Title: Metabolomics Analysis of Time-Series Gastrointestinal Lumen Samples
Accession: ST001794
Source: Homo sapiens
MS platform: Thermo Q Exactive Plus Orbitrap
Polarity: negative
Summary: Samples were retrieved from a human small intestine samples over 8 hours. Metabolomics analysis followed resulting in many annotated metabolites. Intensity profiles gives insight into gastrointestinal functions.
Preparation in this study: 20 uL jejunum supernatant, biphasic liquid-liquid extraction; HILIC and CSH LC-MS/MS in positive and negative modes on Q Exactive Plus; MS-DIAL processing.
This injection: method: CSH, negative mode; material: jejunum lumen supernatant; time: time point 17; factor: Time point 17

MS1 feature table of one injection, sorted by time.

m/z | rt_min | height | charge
775.595 | 4.71 | 1.6e5 | -
648.370 | 4.71 | 1.6e5 | -
409.243 | 4.71 | 1.6e5 | -
218.962 | 4.71 | 1.2e5 | -
922.578 | 4.71 | 1.2e5 | -
212.127 | 4.71 | 9.1e5 | -
212.134 | 4.71 | 8.1e5 | -
826.559 | 4.71 | 2.2e5 | -
279.232 | 4.72 | 1.5e5 | -
268.900 | 4.72 | 1.2e5 | -
135.034 | 4.72 | 2.3e5 | -
137.026 | 4.72 | 1.9e5 | -
304.208 | 4.72 | 1.5e5 | -
496.889 | 4.72 | 9.0e4 | -
447.217 | 4.73 | 1.7e5 | -
842.580 | 4.73 | 1.7e5 | -
291.006 | 4.74 | 1.8e5 | -
846.632 | 4.75 | 1.4e5 | 1
212.044 | 4.75 | 1.3e5 | -
344.929 | 4.75 | 1.3e5 | -
364.888 | 4.75 | 9.7e4 | -
887.564 | 4.76 | 1.9e5 | -
449.329 | 4.77 | 2.5e5 | -
137.026 | 4.77 | 1.5e5 | -
215.081 | 4.77 | 8.8e4 | -
451.324 | 4.78 | 1.8e5 | -
379.357 | 4.78 | 4.9e5 | -
435.344 | 4.78 | 2.3e5 | -
297.996 | 4.78 | 1.8e5 | -
213.019 | 4.78 | 1.5e5 | -
156.979 | 4.78 | 1.0e5 | -
761.580 | 4.79 | 5.3e5 | 1
800.543 | 4.79 | 1.4e5 | -
896.561 | 4.80 | 1.1e5 | -
304.209 | 4.80 | 2.1e5 | -
135.034 | 4.80 | 2.0e5 | -
802.558 | 4.81 | 3.8e5 | 1
159.974 | 4.81 | 2.0e5 | -
115.919 | 4.82 | 1.3e5 | -
287.910 | 4.82 | 1.1e5 | -
215.003 | 4.84 | 4.2e5 | -
358.994 | 4.84 | 9.3e4 | -
469.264 | 4.85 | 2.9e5 | -
212.041 | 4.85 | 1.4e5 | -
212.110 | 4.85 | 1.0e5 | -
137.026 | 4.86 | 2.1e5 | -
850.558 | 4.86 | 2.1e5 | 1
533.420 | 4.86 | 1.7e5 | -
463.377 | 4.86 | 1.1e5 | -
403.357 | 4.87 | 7.1e5 | 1
946.576 | 4.87 | 1.7e5 | 1
148.112 | 4.87 | 1.7e5 | -
215.081 | 4.87 | 1.1e5 | -
173.117 | 4.87 | 1.0e5 | -
135.034 | 4.87 | 2.3e5 | -
297.152 | 4.87 | 1.4e5 | -
286.111 | 4.87 | 1.4e5 | -
433.334 | 4.88 | 8.9e5 | -
764.543 | 4.88 | 5.9e5 | -
750.527 | 4.88 | 3.8e5 | 1
672.413 | 4.88 | 3.7e5 | 1
316.103 | 4.88 | 3.1e5 | -
294.178 | 4.88 | 2.3e5 | -
171.138 | 4.88 | 1.8e5 | -
477.342 | 4.88 | 1.4e5 | -
341.126 | 4.88 | 1.1e5 | -
236.970 | 4.89 | 1.8e5 | -
186.112 | 4.89 | 1.5e5 | -
274.180 | 4.89 | 1.4e5 | -
255.072 | 4.89 | 1.2e5 | -
226.089 | 4.90 | 1.8e5 | -
396.929 | 4.90 | 1.7e5 | -
218.962 | 4.90 | 1.2e5 | -
221.153 | 4.90 | 1.0e5 | -
139.005 | 4.90 | 7.1e5 | -
445.220 | 4.90 | 4.9e5 | -
394.261 | 4.90 | 4.8e5 | -
298.129 | 4.90 | 4.7e5 | -
223.019 | 4.90 | 3.1e5 | -
325.183 | 4.90 | 2.9e5 | -
447.217 | 4.90 | 2.8e5 | -
471.383 | 4.90 | 2.6e5 | -
197.047 | 4.90 | 2.5e5 | -
765.546 | 4.90 | 2.1e5 | -
405.266 | 4.90 | 1.7e5 | -
256.082 | 4.90 | 1.7e5 | -
612.393 | 4.90 | 1.6e5 | -
297.996 | 4.90 | 1.5e5 | -
269.087 | 4.91 | 2.4e5 | -
379.357 | 4.91 | 2.1e5 | -
370.867 | 4.91 | 1.7e5 | -
533.404 | 4.91 | 1.6e5 | -
352.212 | 4.91 | 1.4e5 | -
126.343 | 4.91 | 1.3e5 | -
265.147 | 4.91 | 1.2e5 | -
449.311 | 4.92 | 7.3e5 | 1
419.318 | 4.92 | 4.7e5 | 1
393.283 | 4.92 | 3.2e5 | -
434.337 | 4.92 | 2.5e5 | -
577.413 | 4.92 | 2.2e5 | 1
